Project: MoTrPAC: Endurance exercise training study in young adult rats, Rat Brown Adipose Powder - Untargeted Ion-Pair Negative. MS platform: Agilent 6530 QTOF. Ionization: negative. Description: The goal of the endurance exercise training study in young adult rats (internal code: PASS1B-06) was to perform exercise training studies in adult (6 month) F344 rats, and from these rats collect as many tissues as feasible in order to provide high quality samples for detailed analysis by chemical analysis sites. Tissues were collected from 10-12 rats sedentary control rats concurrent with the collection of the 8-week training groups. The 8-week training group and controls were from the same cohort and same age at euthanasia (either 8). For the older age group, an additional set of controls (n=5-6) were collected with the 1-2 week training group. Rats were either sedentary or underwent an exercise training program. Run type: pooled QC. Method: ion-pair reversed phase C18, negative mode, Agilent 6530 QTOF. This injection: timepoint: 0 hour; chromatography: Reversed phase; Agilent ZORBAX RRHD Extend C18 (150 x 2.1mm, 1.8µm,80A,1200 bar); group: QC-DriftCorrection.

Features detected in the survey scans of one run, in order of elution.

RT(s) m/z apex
350 103.921 2.0e3
351 236.972 2.1e3
352 391.969 2.1e3
353 500.128 3.7e3
354 344.969 7.9e3
354 308.100 7.3e3
354 102.976 6.6e3
354 554.151 4.9e3
354 591.180 2.8e3
354 185.014 2.3e3
355 447.960 7.0e3
355 465.971 6.0e3
355 419.964 3.7e3
355 437.071 3.0e3
355 965.999 2.4e3
356 147.031 9.9e3
356 209.031 9.8e3
356 316.035 7.5e3
356 129.021 6.6e3
356 759.724 6.5e3
356 857.702 4.5e3
356 343.022 4.2e3
356 163.026 3.7e3
356 401.059 3.5e3
356 296.010 3.1e3
356 383.047 3.0e3
356 406.077 2.8e3
356 484.091 2.7e3
356 560.956 2.7e3
356 419.068 2.5e3
356 1037.930 2.5e3
356 302.057 2.3e3
356 560.177 1.9e3
357 888.631 9.9e3
357 680.045 7.3e3
357 790.655 6.7e3
357 87.010 6.5e3
357 544.797 4.9e3
357 737.744 4.9e3
357 396.002 3.8e3
357 414.860 2.4e3
357 314.021 2.2e3
357 57.036 2.2e3
358 216.929 8.2e3
358 428.849 7.1e3
358 586.854 7.0e3
358 446.821 5.3e3
358 510.859 4.4e3
358 101.026 3.0e3
358 642.773 3.0e3
358 119.036 2.9e3
358 285.023 2.7e3
358 778.021 2.3e3
358 288.998 2.1e3
358 448.817 2.0e3
358 608.835 2.0e3
359 618.162 6.8e3
359 716.139 4.0e3
359 590.095 3.5e3
359 546.795 1.9e3
360 842.736 6.4e3
360 728.795 3.9e3
360 762.733 3.8e3
360 800.003 3.4e3
360 836.096 3.1e3
360 664.755 2.6e3
360 860.708 2.5e3
360 322.826 2.3e3
360 346.296 2.3e3
360 974.651 2.1e3
361 848.754 3.7e3
361 962.695 3.7e3
361 388.065 3.4e3
361 882.690 3.0e3
361 198.919 2.6e3
361 956.677 2.3e3
362 646.784 7.3e3
362 434.864 6.2e3
362 750.777 4.6e3
362 652.800 4.5e3
362 864.718 4.4e3
362 336.887 3.7e3
362 766.743 2.6e3
362 330.874 2.0e3
363 456.011 8.4e3
363 132.900 6.9e3
363 137.892 5.9e3
363 548.809 3.0e3
364 611.145 3.6e3
364 554.823 2.2e3
365 668.766 2.0e3
367 270.797 2.0e3
369 153.869 4.6e3
369 472.006 1.9e3
371 72.944 6.9e3
371 155.866 3.7e3
372 476.958 4.9e3
372 436.943 3.9e3
372 498.941 2.6e3
372 574.935 2.0e3
373 378.981 7.2e3
373 758.970 4.3e3
373 492.924 2.1e3
373 872.913 1.9e3
374 957.970 4.5e3
374 99.926 3.9e3
374 736.988 3.5e3
374 1018.999 3.2e3
374 752.953 2.9e3
374 640.015 2.4e3
374 1012.983 2.1e3
374 1040.982 2.0e3
375 199.002 3.0e3
376 1039.111 5.3e3
376 1181.052 4.9e3
376 592.976 4.3e3
376 525.072 4.2e3
376 1175.035 4.0e3
376 598.992 3.6e3
376 594.974 2.0e3
377 817.030 9.7e3
377 823.046 9.6e3
377 96.970 9.2e3
377 921.023 8.9e3
377 1077.060 7.5e3
377 915.006 5.4e3
377 654.976 5.2e3
377 78.960 5.0e3
377 899.041 4.3e3
377 557.003 4.1e3
377 316.981 3.9e3
377 1099.043 3.5e3
377 1197.017 3.2e3
377 839.016 2.4e3
377 1105.057 2.2e3
378 660.993 5.4e3
378 341.025 4.7e3
378 936.988 3.7e3
378 943.004 2.9e3
378 1034.965 2.8e3
378 281.005 2.6e3
378 217.004 2.6e3
378 160.963 2.4e3
378 59.015 2.1e3
378 236.949 2.0e3
378 958.973 2.0e3
380 477.033 3.8e3
382 1010.028 9.7e3
382 647.031 2.0e3
386 406.318 3.2e3
387 419.049 8.5e3
387 313.052 5.2e3
387 346.990 4.4e3
387 128.036 3.8e3
387 437.022 3.1e3
387 325.008 2.8e3
387 531.062 2.7e3
387 240.049 2.5e3
387 425.067 2.1e3
388 234.976 6.8e3
388 277.024 6.4e3
388 359.027 6.0e3
388 389.038 5.7e3
388 483.048 4.7e3
388 314.981 3.2e3
388 501.052 2.9e3
388 471.040 2.1e3
389 171.027 3.9e3
389 426.994 3.1e3
389 336.963 2.8e3
389 448.979 2.1e3
389 441.031 1.9e3
390 287.052 8.6e3
390 111.020 6.5e3
390 247.014 6.4e3
390 411.020 3.5e3
390 368.972 2.5e3
390 320.997 2.4e3
390 399.067 1.9e3
390 446.955 1.9e3
391 329.017 5.5e3
391 286.970 3.6e3
391 204.965 3.4e3
391 312.969 2.7e3
391 387.004 2.4e3
391 444.960 2.1e3
392 299.006 5.9e3
392 229.013 4.2e3
392 264.904 2.5e3
392 408.990 2.4e3
392 499.016 2.1e3
393 511.021 3.5e3
393 236.971 3.4e3
393 388.957 3.1e3
393 306.951 2.9e3
393 469.006 2.6e3
393 392.965 2.6e3
393 428.993 2.2e3
393 450.977 2.2e3
394 489.042 7.6e3
394 316.980 5.8e3
394 490.993 3.6e3
394 318.976 3.0e3
394 266.959 2.9e3
394 282.958 2.8e3
394 236.948 2.8e3
394 393.017 2.7e3
394 377.055 2.7e3
394 348.970 2.7e3
394 311.014 2.4e3
394 401.043 2.4e3
394 506.962 2.3e3
394 436.942 2.2e3
394 394.953 2.2e3
394 484.977 2.1e3
394 669.017 2.0e3
394 160.963 1.9e3
395 200.955 5.6e3
395 571.044 5.2e3
395 276.941 4.3e3
395 758.970 3.9e3
395 476.957 3.9e3
395 363.012 3.7e3
395 190.974 3.0e3
395 557.006 2.8e3
395 831.073 2.8e3
395 579.074 2.7e3
395 400.970 2.6e3
395 385.000 2.5e3
395 194.940 2.5e3
395 314.942 2.3e3
395 611.145 2.2e3
395 845.029 2.1e3
395 230.965 1.9e3
396 801.063 8.6e3
396 281.005 7.2e3
396 823.046 6.6e3
396 660.994 6.5e3
396 639.010 5.9e3
396 563.018 4.8e3
396 807.083 4.4e3
396 943.005 4.3e3
396 438.995 4.2e3
396 921.020 4.1e3
396 364.969 3.7e3
396 780.953 3.7e3
396 829.066 3.5e3
396 1083.072 2.6e3
396 774.936 2.6e3
396 927.038 2.5e3
396 654.982 2.4e3
396 1105.055 2.2e3
396 936.990 2.0e3
397 1017.971 8.8e3
397 1010.025 8.6e3
397 966.001 7.5e3
397 982.995 7.2e3
397 283.069 7.1e3
397 1062.021 6.7e3
397 605.049 4.7e3
397 543.097 4.5e3
397 501.061 4.3e3
397 315.097 4.3e3
397 381.036 4.0e3
397 422.997 3.8e3
397 645.029 3.1e3
397 767.105 3.0e3
397 583.062 2.9e3
397 196.895 2.8e3
397 461.047 2.8e3
397 881.040 2.7e3
397 412.954 2.6e3
397 1040.980 2.5e3
397 783.072 2.5e3
397 597.105 2.4e3
397 667.013 2.4e3
397 761.087 2.4e3
397 682.977 2.3e3
397 146.984 2.2e3
398 341.025 8.7e3
398 443.074 7.9e3
398 429.154 5.8e3
398 509.085 5.2e3
398 381.009 5.1e3
398 407.173 4.0e3
398 323.042 4.0e3
398 505.141 3.3e3
398 445.010 3.1e3
398 367.089 3.1e3
398 498.939 3.0e3
398 399.027 3.0e3
398 491.112 2.7e3
398 307.068 2.6e3
398 287.081 2.6e3
398 964.991 2.6e3
398 431.149 2.5e3
398 473.084 2.5e3
398 449.091 2.3e3
398 507.076 2.3e3
398 445.067 2.1e3
398 391.083 2.1e3
398 878.930 2.1e3
398 426.023 2.1e3
398 711.165 2.0e3
399 130.945 7.6e3
399 300.040 6.7e3
399 423.022 3.8e3
399 346.297 3.7e3
399 374.991 3.6e3
399 398.982 3.6e3
399 249.056 3.5e3
399 301.055 3.1e3
399 505.005 2.9e3
399 385.051 2.7e3
399 520.998 2.5e3
399 99.926 2.5e3
399 305.023 2.2e3
399 561.074 2.1e3
400 141.017 5.6e3
400 379.044 3.8e3
400 310.203 2.9e3
400 100.934 2.6e3
400 480.980 2.5e3
400 499.007 2.1e3
401 397.079 6.4e3
401 417.010 3.0e3
402 350.978 8.9e3
402 484.959 7.5e3
402 550.993 5.8e3
402 647.015 5.8e3
402 274.992 5.2e3
402 713.048 5.0e3
402 290.966 4.9e3
402 437.056 3.7e3
402 283.020 3.5e3
402 907.044 3.1e3
402 850.971 2.8e3
402 529.005 2.8e3
402 841.010 2.8e3
402 271.933 2.5e3
402 335.013 2.5e3
402 1044.963 2.2e3
402 308.929 2.2e3
402 408.967 2.1e3
403 819.028 8.1e3
403 286.948 7.1e3
403 268.978 6.7e3
403 656.974 5.0e3
403 1079.057 4.0e3
403 1013.023 3.9e3
403 650.960 3.5e3
403 641.000 3.5e3
403 420.922 3.3e3
403 1104.987 3.2e3
403 834.995 3.2e3
403 478.946 3.1e3
403 672.943 2.9e3
403 768.962 2.2e3
403 723.007 2.1e3
403 178.885 2.1e3
403 470.998 2.0e3
404 570.954 9.4e3
404 1179.021 7.1e3
404 1185.035 6.6e3
404 328.997 5.7e3
404 985.024 5.2e3
404 1163.053 4.3e3
404 916.994 4.2e3
404 885.061 4.0e3
404 1007.009 3.8e3
404 940.974 3.7e3
404 1194.996 3.5e3
404 813.013 3.5e3
404 467.901 3.3e3
404 592.937 3.1e3
404 603.049 2.6e3
404 570.282 2.5e3
404 363.032 2.4e3
404 1157.033 2.3e3
404 1105.977 2.2e3
404 1132.963 2.0e3
405 398.941 9.5e3
405 634.993 9.1e3
405 253.010 8.2e3
405 746.978 8.0e3
405 914.981 7.9e3
405 1108.977 7.8e3
405 742.968 7.6e3
405 828.988 6.4e3
405 1016.969 5.1e3
405 470.900 4.7e3
405 250.974 4.7e3
405 1022.985 4.5e3
405 1188.982 4.3e3
405 936.964 4.1e3
405 288.943 4.0e3
405 400.936 3.7e3
405 1083.988 3.6e3
405 1130.958 3.5e3
405 468.901 3.3e3
